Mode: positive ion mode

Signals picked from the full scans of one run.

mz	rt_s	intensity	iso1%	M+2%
447.765	199	5.2e3	-	-
285.131	199	1.7e4	-	-
743.390	199	4.9e3	110	-
282.903	199	3.7e3	-	-
651.293	200	6.6e3	-	-
830.597	200	6.0e3	-	-
846.170	200	2.4e4	-	-
650.981	200	1.6e4	-	-
651.137	200	1.3e4	-	-
846.374	200	1.2e4	-	-
712.156	200	7.5e3	-	-
664.678	200	4.0e3	-	-
769.426	200	2.4e4	-	-
939.746	200	1.1e4	-	-
849.966	200	5.1e3	-	-
712.082	200	4.6e3	-	-
648.026	200	4.6e3	106	-
232.927	201	8.8e3	-	-
857.366	201	4.6e3	-	-
240.150	201	2.3e4	17	-
467.301	201	1.1e4	51	-
469.780	201	6.2e3	44	-
758.562	201	3.8e3	-	-
536.283	201	9.4e3	57	-
940.293	202	9.6e3	-	-
279.096	202	9.3e3	-	-
126.994	202	5.3e3	-	-
940.405	202	5.3e3	-	-
998.941	202	1.1e4	-	-
298.239	202	3.8e3	-	-
942.397	202	3.8e3	-	-
940.072	203	2.1e4	-	-
940.180	203	1.5e4	-	-
324.175	203	4.3e3	-	-
257.135	203	4.0e3	-	-
489.314	203	1.3e4	44	-
232.930	203	8.1e3	-	-
480.797	203	4.4e3	55	-
341.129	203	4.3e3	-	-
830.850	203	3.6e3	-	-
755.063	204	9.7e3	-	-
272.936	204	9.5e3	-	-
922.503	204	6.5e3	-	-
922.733	204	5.3e3	-	-
270.178	204	4.0e3	-	-
830.455	204	9.5e3	-	-
922.620	204	6.5e3	-	-
268.083	204	6.0e3	-	-
760.581	205	4.0e3	-	-
473.273	205	1.6e4	54	-
513.809	205	7.1e3	51	-
202.013	205	5.9e3	-	-
511.325	205	1.4e4	46	-
502.816	205	3.9e3	53	-
203.063	206	1.9e4	18	-
485.206	206	3.7e3	45	-
438.231	207	5.2e3	55	-
115.961	207	3.7e3	-	-
533.340	207	1.7e4	47	-
535.815	207	8.0e3	62	-
580.970	208	1.3e4	100	-
303.086	208	6.2e3	-	-
257.089	208	4.6e3	-	-
746.439	208	5.1e3	123	-
747.114	208	3.7e3	-	-
555.353	209	1.9e4	55	-
304.250	209	1.1e4	-	-
557.834	209	9.6e3	37	-
546.839	209	3.7e3	49	-
229.142	209	7.2e3	-	-
215.093	209	5.8e3	-	-
237.002	209	5.3e3	-	-
687.708	210	4.7e3	65	-
687.546	210	4.6e3	109	-
168.024	210	5.1e3	-	-
577.366	210	2.0e4	58	-
331.208	210	1.0e4	17	-
579.843	210	9.8e3	54	-
568.854	210	3.8e3	-	-
98.984	211	4.6e3	-	-
362.885	211	2.8e4	-	-
241.976	211	2.7e4	-	-
316.053	211	1.8e4	-	-
259.989	211	6.8e3	-	-
77.037	211	6.4e3	-	-
184.003	211	1.7e4	-	-
239.966	211	9.8e3	20	-
282.907	211	4.7e3	-	-
690.050	211	4.2e3	-	-
255.945	212	1.8e4	-	-
599.379	212	2.3e4	51	-
601.857	212	9.9e3	59	-
590.867	212	3.9e3	-	-
193.131	213	6.6e3	-	-
712.048	213	1.4e4	113	-
672.046	213	1.0e4	108	-
621.394	213	2.3e4	60	-
126.994	213	5.5e3	-	-
689.879	213	4.3e3	-	-
623.869	214	1.1e4	59	-
